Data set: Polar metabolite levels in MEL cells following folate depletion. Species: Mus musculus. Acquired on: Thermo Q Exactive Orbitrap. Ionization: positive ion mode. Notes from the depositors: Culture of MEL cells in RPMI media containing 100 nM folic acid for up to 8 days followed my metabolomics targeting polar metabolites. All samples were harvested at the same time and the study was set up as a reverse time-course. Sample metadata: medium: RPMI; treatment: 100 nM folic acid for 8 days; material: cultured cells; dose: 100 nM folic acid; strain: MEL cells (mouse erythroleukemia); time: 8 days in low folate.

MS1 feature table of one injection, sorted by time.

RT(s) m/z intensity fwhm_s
163 253.128 6.5e4 9
163 812.541 5.7e4 7
163 216.196 5.7e4 6
164 74.060 1.7e5 15
164 85.076 1.3e5 48
164 223.092 8.5e4 9
164 173.078 7.5e4 9
164 262.165 7.2e4 6
164 102.055 5.7e4 10
166 131.081 4.4e5 15
166 299.100 3.5e5 13
166 252.127 2.5e5 19
166 309.087 1.7e5 29
166 206.139 1.3e5 19
166 300.092 1.1e5 16
166 801.618 7.2e4 6
166 308.043 5.6e4 12
166 283.190 5.2e4 7
167 162.058 1.1e5 28
167 223.118 6.9e4 12
167 228.232 6.6e4 9
167 143.082 5.7e4 7
169 304.299 5.5e5 47
169 217.107 2.4e5 41
169 259.201 2.1e5 29
169 176.139 2.0e5 12
169 181.108 1.8e5 16
169 308.134 1.5e5 16
169 70.065 1.3e5 26
169 286.310 1.1e5 36
169 312.326 1.1e5 35
169 356.067 1.1e5 14
169 722.595 8.4e4 9
169 310.310 7.5e4 13
169 97.991 7.5e4 9
169 273.097 7.2e4 9
169 256.093 6.8e4 10
169 180.102 6.6e4 7
169 253.191 6.6e4 13
169 257.153 6.4e4 16
169 355.097 6.3e4 10
169 354.285 5.6e4 4
169 256.081 5.5e4 9
169 280.162 5.1e4 4
170 206.066 4.4e5 15
170 336.165 1.5e5 16
170 275.106 1.3e5 34
170 228.048 1.2e5 22
170 281.179 1.1e5 18
170 165.113 9.1e4 12
170 208.154 7.3e4 15
170 161.165 5.8e4 7
170 168.113 5.6e4 6
170 288.180 5.4e4 7
173 280.175 7.3e5 41
173 244.263 1.8e5 34
173 359.204 7.0e4 6
173 619.163 6.4e4 6
173 200.128 5.8e4 15
174 154.097 1.1e5 16
174 152.071 8.6e4 19
174 570.457 7.1e4 48
174 258.170 6.2e4 19
175 297.138 8.4e4 22
176 348.326 9.1e4 38
176 112.076 8.0e4 35
176 148.025 7.1e4 6
176 155.118 6.9e4 29
176 354.227 5.5e4 4
176 733.590 5.2e4 7
176 305.243 6.1e4 21
177 235.118 3.6e5 21
177 123.050 1.1e5 10
177 155.081 8.5e4 19
177 150.113 7.2e4 19
177 251.981 7.1e4 15
177 318.118 6.0e4 13
179 157.097 1.4e5 21
179 311.269 9.0e4 7
179 158.137 8.6e4 124
180 174.055 1.4e5 16
180 125.082 7.9e4 25
180 232.154 6.2e4 10
182 129.075 3.4e5 12
182 191.061 1.6e5 18
182 320.163 7.4e4 16
182 462.190 5.9e4 10
182 317.243 5.8e4 12
182 619.162 5.8e4 6
182 172.097 5.5e4 12
182 169.134 5.1e4 6
183 124.052 2.8e5 9
183 409.183 1.6e5 284
183 256.227 6.9e4 9
183 91.743 6.2e4 6
183 296.045 5.2e4 6
185 97.991 7.1e4 37
185 288.217 5.2e4 4
186 167.093 5.2e5 15
186 83.060 1.7e5 25
